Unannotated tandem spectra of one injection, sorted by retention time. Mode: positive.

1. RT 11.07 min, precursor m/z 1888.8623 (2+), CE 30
mz=264.1674 y=10 | mz=302.7937 y=100
mz=302.8114 y=13 | mz=705.3337 y=10
mz=722.2390 y=30 | mz=732.5536 y=53
mz=733.5533 y=29 | mz=809.5967 y=12
mz=925.3506 y=10 | mz=1055.4242 y=14

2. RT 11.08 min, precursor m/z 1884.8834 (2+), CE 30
mz=300.3171 y=28 | mz=302.7870 y=100
mz=302.8056 y=41 | mz=341.6716 y=25
mz=436.5275 y=26 | mz=539.4675 y=24
mz=540.3767 y=21 | mz=557.0045 y=23
mz=702.4871 y=29 | mz=732.5496 y=86
mz=733.5543 y=32 | mz=897.4676 y=31
mz=1236.7466 y=26 | mz=1321.1083 y=24
mz=1743.3849 y=28 | mz=1762.6168 y=26

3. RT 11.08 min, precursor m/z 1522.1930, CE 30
mz=124.9998 y=3 | mz=184.0730 y=100

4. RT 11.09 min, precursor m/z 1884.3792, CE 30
mz=129.9182 y=2 | mz=146.9815 y=3
mz=152.9481 y=2 | mz=184.0731 y=100
mz=184.8059 y=2 | mz=185.0771 y=3
mz=186.5087 y=2 | mz=198.0884 y=3
mz=228.9409 y=2 | mz=244.0020 y=2
mz=258.5099 y=3 | mz=268.8763 y=2
mz=302.7905 y=21 | mz=430.2999 y=2
mz=622.5753 y=3 | mz=678.5836 y=2
mz=719.4881 y=8 | mz=871.6078 y=3
mz=1051.7590 y=2

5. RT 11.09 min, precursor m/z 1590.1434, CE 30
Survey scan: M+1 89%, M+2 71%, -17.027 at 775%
mz=124.9997 y=2 | mz=184.0731 y=100
mz=302.7934 y=6

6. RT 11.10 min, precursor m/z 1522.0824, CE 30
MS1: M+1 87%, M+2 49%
mz=124.9998 y=3 | mz=184.0731 y=100

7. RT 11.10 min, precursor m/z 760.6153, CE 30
mz=86.0969 y=4 | mz=184.0731 y=100
mz=185.0766 y=24 | mz=186.0774 y=9

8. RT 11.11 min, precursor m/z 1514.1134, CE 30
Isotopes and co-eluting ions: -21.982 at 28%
mz=124.9998 y=3 | mz=184.0731 y=100

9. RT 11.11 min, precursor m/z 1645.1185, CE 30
mz=118.2422 y=3 | mz=125.0000 y=5
mz=153.6250 y=3 | mz=154.3082 y=3
mz=155.2817 y=3 | mz=159.1004 y=4
mz=164.8567 y=3 | mz=184.0731 y=100
mz=185.0767 y=8 | mz=226.2727 y=3
mz=242.5961 y=3 | mz=290.4380 y=3
mz=302.7840 y=20 | mz=302.8050 y=5
mz=341.6179 y=4 | mz=392.3469 y=3
mz=450.4463 y=4 | mz=520.3667 y=3
mz=652.2734 y=4 | mz=715.0466 y=7
mz=715.1093 y=4 | mz=724.0680 y=4
mz=816.2886 y=4 | mz=1600.5616 y=4

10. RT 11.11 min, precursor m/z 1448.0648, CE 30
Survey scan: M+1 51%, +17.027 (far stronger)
mz=100.1030 y=3 | mz=110.0519 y=2
mz=143.9266 y=2 | mz=168.1382 y=2
mz=184.0732 y=100 | mz=214.8630 y=4
mz=300.7353 y=2 | mz=415.8789 y=2
mz=527.8373 y=3 | mz=557.4069 y=2
mz=830.6411 y=3 | mz=997.7849 y=3
mz=1420.0631 y=3

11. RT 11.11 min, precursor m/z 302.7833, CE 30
mz=70.9511 y=31 | mz=224.1936 y=34
mz=238.1611 y=36 | mz=302.7868 y=100

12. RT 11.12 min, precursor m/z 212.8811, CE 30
mz=155.8807 y=84 | mz=167.1275 y=90
mz=172.1704 y=100 | mz=202.0410 y=91

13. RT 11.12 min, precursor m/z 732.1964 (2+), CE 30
mz=184.0731 y=100

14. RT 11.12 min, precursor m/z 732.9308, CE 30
mz=86.0968 y=4 | mz=184.0731 y=100

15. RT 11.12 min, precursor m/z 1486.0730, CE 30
mz=146.9816 y=53 | mz=184.0731 y=100
mz=184.8034 y=4 | mz=185.0763 y=7
mz=198.0890 y=7 | mz=214.2381 y=4
mz=302.7955 y=36 | mz=421.9687 y=4
mz=549.4873 y=26 | mz=571.4694 y=58
mz=695.4615 y=16 | mz=717.4395 y=11
mz=730.0312 y=5 | mz=754.5306 y=7
mz=817.1974 y=4

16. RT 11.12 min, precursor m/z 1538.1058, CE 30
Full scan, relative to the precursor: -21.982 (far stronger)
mz=124.9997 y=2 | mz=146.9817 y=16
mz=184.0732 y=100 | mz=198.0891 y=7
mz=302.7844 y=11 | mz=550.4927 y=3
mz=571.4690 y=5 | mz=572.4733 y=4
mz=597.4830 y=5 | mz=599.5019 y=2
mz=600.5058 y=2 | mz=621.4836 y=7
mz=622.4858 y=8 | mz=623.4895 y=3
mz=715.4621 y=4 | mz=1006.9263 y=2

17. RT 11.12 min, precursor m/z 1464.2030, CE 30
mz=124.9998 y=2 | mz=184.0731 y=100

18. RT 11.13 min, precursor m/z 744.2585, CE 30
mz=86.0968 y=6 | mz=184.0731 y=100
mz=302.8008 y=4

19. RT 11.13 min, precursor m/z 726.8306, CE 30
mz=63.0943 y=10 | mz=91.9468 y=10
mz=117.9225 y=11 | mz=253.0513 y=11
mz=302.7908 y=100 | mz=379.2454 y=11
mz=447.2511 y=10 | mz=473.9351 y=12
mz=717.7070 y=12 | mz=717.7935 y=23

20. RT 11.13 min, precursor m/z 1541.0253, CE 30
mz=124.9998 y=3 | mz=184.0731 y=100
mz=185.0766 y=6

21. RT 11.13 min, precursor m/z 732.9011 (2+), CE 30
mz=184.0731 y=100

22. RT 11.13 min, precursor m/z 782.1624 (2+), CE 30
mz=184.0731 y=100

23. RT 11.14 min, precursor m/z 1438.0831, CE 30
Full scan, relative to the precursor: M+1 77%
mz=184.0731 y=100 | mz=302.7998 y=2

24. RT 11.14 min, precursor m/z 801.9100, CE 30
mz=60.9351 y=18 | mz=104.1160 y=18
mz=302.7955 y=100 | mz=323.7289 y=22
mz=347.1775 y=26 | mz=394.2623 y=25
mz=448.7126 y=24 | mz=701.8296 y=26
mz=758.9999 y=26

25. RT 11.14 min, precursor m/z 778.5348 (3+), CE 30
mz=182.6330 y=6 | mz=184.0731 y=61
mz=231.8711 y=7 | mz=258.4480 y=7
mz=302.7844 y=15 | mz=302.8044 y=12
mz=351.2899 y=9 | mz=353.3044 y=72
mz=595.4647 y=8 | mz=637.5182 y=100
mz=679.4885 y=8 | mz=701.3436 y=10
mz=850.4794 y=8 | mz=1104.1410 y=7
mz=1281.6699 y=8 | mz=1338.3928 y=8
mz=1402.0427 y=8 | mz=2186.0918 y=9

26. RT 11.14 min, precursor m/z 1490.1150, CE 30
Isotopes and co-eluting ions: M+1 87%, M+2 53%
mz=124.9998 y=2 | mz=184.0731 y=100

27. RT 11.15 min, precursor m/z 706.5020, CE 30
mz=86.0968 y=4 | mz=184.0730 y=100

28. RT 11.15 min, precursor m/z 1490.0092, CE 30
mz=124.9998 y=3 | mz=184.0730 y=100

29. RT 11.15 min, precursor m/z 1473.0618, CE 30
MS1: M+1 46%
mz=124.9995 y=3 | mz=184.0731 y=100
mz=185.0764 y=6 | mz=302.7979 y=4

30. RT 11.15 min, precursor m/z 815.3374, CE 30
mz=108.8481 y=17 | mz=212.8808 y=100
mz=282.0624 y=18 | mz=302.7804 y=19
mz=302.7973 y=30 | mz=379.0966 y=17
mz=739.5625 y=20

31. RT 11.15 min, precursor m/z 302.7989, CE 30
mz=136.0904 y=100 | mz=245.2633 y=95
mz=282.9467 y=96

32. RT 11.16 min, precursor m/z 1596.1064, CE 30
mz=114.0506 y=2 | mz=124.9996 y=3
mz=184.0731 y=100 | mz=185.0764 y=7
mz=185.2516 y=2 | mz=256.7254 y=2
mz=274.6035 y=2 | mz=298.5838 y=2
mz=302.7901 y=20 | mz=323.3740 y=2
mz=390.2846 y=2 | mz=484.4771 y=2
mz=719.1414 y=5 | mz=722.2680 y=2
mz=1013.3266 y=2 | mz=1055.4852 y=2
mz=1368.3242 y=3

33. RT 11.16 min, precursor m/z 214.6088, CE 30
mz=63.0325 y=91 | mz=89.9599 y=87
mz=182.9252 y=94 | mz=188.0249 y=100
mz=198.2361 y=91

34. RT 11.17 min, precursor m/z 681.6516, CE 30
mz=50.9797 y=5 | mz=54.0615 y=5
mz=57.9170 y=5 | mz=100.1123 y=30
mz=102.8782 y=6 | mz=179.0541 y=6
mz=246.0387 y=5 | mz=302.7939 y=21
mz=325.9718 y=6 | mz=364.3569 y=31
mz=381.3833 y=100 | mz=645.6253 y=29

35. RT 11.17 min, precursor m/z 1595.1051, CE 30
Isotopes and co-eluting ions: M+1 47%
mz=124.9998 y=3 | mz=184.0731 y=100
mz=185.0766 y=3 | mz=302.7766 y=4
mz=302.8000 y=9 | mz=719.4489 y=3
mz=719.5164 y=2

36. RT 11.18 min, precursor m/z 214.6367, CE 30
mz=51.9564 y=87 | mz=76.0059 y=94
mz=109.8642 y=100

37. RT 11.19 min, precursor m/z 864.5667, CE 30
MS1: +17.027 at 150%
mz=67.0548 y=46 | mz=69.0704 y=69
mz=81.0703 y=62 | mz=83.0860 y=43
mz=91.0316 y=29 | mz=95.0859 y=83
mz=97.1015 y=35 | mz=106.0557 y=30
mz=109.1013 y=36 | mz=133.0865 y=27
mz=163.8090 y=26 | mz=167.1637 y=28
mz=204.1230 y=28 | mz=241.1737 y=34
mz=302.7826 y=100 | mz=302.8048 y=51
mz=356.6895 y=32 | mz=386.8994 y=28
mz=604.5344 y=91 | mz=703.3414 y=53
mz=741.7710 y=34

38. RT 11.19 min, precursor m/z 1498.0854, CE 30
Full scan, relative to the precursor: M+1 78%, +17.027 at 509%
mz=124.9998 y=2 | mz=184.0731 y=100

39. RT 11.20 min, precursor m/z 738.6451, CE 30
mz=86.0967 y=4 | mz=124.9997 y=2
mz=184.0731 y=100 | mz=302.7827 y=5
mz=549.4844 y=3 | mz=702.7090 y=2

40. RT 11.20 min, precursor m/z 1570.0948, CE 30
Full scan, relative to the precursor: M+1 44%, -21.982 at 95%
mz=124.9999 y=3 | mz=146.9820 y=3
mz=184.0731 y=100 | mz=185.0766 y=14
mz=186.0775 y=3 | mz=302.7892 y=6

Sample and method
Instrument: Thermo Q Exactive HF-X Orbitrap
Run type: pooled QC
Method: data-dependent MS2, positive mode
This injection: chromatography: Reversed phase; Thermo Accucore C30 (150 x 2.1mm,2.6um); material: Hep3B Cells
Study: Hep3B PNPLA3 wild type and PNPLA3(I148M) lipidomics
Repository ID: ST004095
